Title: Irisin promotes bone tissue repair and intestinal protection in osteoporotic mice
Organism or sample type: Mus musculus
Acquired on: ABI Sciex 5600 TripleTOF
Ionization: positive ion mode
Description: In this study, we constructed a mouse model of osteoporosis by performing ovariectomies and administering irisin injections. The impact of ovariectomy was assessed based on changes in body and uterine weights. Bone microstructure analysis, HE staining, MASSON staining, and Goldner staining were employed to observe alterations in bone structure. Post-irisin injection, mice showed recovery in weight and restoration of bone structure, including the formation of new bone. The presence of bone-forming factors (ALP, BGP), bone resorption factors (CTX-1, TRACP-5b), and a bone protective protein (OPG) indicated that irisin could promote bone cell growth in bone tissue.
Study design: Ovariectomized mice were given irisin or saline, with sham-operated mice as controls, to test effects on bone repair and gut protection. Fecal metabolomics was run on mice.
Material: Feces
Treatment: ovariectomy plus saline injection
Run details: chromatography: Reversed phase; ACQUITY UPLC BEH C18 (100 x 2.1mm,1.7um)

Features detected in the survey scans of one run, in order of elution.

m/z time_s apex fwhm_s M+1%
401.2039 128 1.7e6 10 -
493.2819 128 1.4e6 5 -
431.2149 128 1.1e6 9 -
235.6585 129 8.8e6 6 22
247.1295 129 7.6e6 10 11
168.0658 129 6.5e6 6 -
222.1131 129 5.0e6 5 11
368.2652 129 2.6e6 5 -
346.2235 129 2.2e6 6 -
399.2137 129 2.1e6 7 23
298.1768 129 1.4e6 17 -
366.1779 129 1.2e6 10 -
141.1388 129 1.0e6 5 -
254.1031 130 5.2e6 8 12
134.6048 130 2.2e6 7 -
195.1609 130 2.1e6 5 -
182.0499 130 1.2e6 4 -
161.0924 130 9.7e5 6 -
298.0977 131 7.6e6 4 10
343.1888 131 6.2e6 5 16
316.6852 131 3.2e6 6 24
182.0338 131 2.7e6 4 -
253.1189 131 2.5e6 9 -
246.0802 131 1.9e6 5 -
261.1317 131 1.6e6 8 -
210.6343 131 1.6e6 4 -
280.1300 131 1.4e6 8 -
157.6076 131 1.3e6 7 -
192.0695 131 1.2e6 4 -
307.6798 131 9.5e5 6 -
367.1511 131 8.0e6 8 16
391.2086 131 6.2e6 15 16
239.1495 131 5.0e6 15 13
146.1178 131 3.3e6 8 -
130.5260 131 2.7e6 7 -
142.0339 131 2.5e6 7 -
245.1503 131 2.4e6 8 -
336.1563 131 1.9e6 5 -
304.1511 131 1.8e6 19 -
277.1915 131 1.8e6 5 -
160.0971 131 1.7e6 6 -
318.1667 131 1.6e6 18 -
511.2925 131 1.5e6 6 -
453.2351 131 1.3e6 5 -
162.1280 131 1.3e6 19 -
235.1860 131 1.2e6 5 -
134.0451 131 1.2e6 8 -
302.2081 131 1.1e6 18 -
353.0885 131 1.0e6 4 -
257.6660 131 9.7e5 8 -
325.1513 131 8.9e5 8 -
151.0392 131 8.8e5 7 -
336.2289 132 9.2e6 4 18
191.1070 132 1.2e6 10 -
175.0427 132 1.2e6 6 -
191.1546 132 1.1e6 6 -
246.6449 132 9.6e5 3 -
105.0551 132 9.5e5 8 -
290.1031 132 8.9e5 5 -
218.1393 133 4.0e6 7 -
256.8510 133 3.2e6 6 53
326.0383 133 3.1e6 5 -
279.2074 133 2.2e6 6 -
275.1609 133 1.7e6 10 -
360.2027 133 1.3e6 6 -
247.1083 133 1.2e6 6 -
167.1182 133 1.1e6 6 -
334.1612 133 9.5e5 10 -
338.2080 133 8.7e5 27 -
296.1612 133 6.1e6 5 16
223.1082 133 3.9e6 5 -
351.2286 133 1.7e6 5 -
370.1142 133 1.6e6 5 -
379.1372 133 1.4e6 4 -
222.0766 133 1.1e6 8 -
362.2086 133 1.1e6 6 -
268.1665 133 1.1e6 12 -
262.1656 133 9.4e5 9 -
265.1969 133 8.9e5 4 -
312.1450 134 5.2e6 8 16
458.2257 134 4.6e6 5 21
148.0976 134 3.1e6 4 -
331.2237 134 2.3e6 5 -
255.0981 134 1.8e6 7 -
361.2342 134 9.8e5 4 -
386.2294 135 6.6e6 4 18
183.1132 135 3.3e6 9 -
187.1081 135 2.7e6 5 -
281.1866 135 2.3e6 4 -
294.1345 135 2.2e6 7 -
177.1390 135 1.9e6 8 -
235.1446 135 1.4e6 16 -
284.1499 135 1.3e6 10 -
209.1653 135 1.2e6 11 -
362.5100 135 1.0e6 4 -
259.2022 135 1.0e6 12 -
291.1347 135 9.6e5 16 -
323.1976 135 9.4e5 3 -
204.1598 135 9.2e5 17 -
371.2297 135 9.1e5 13 -
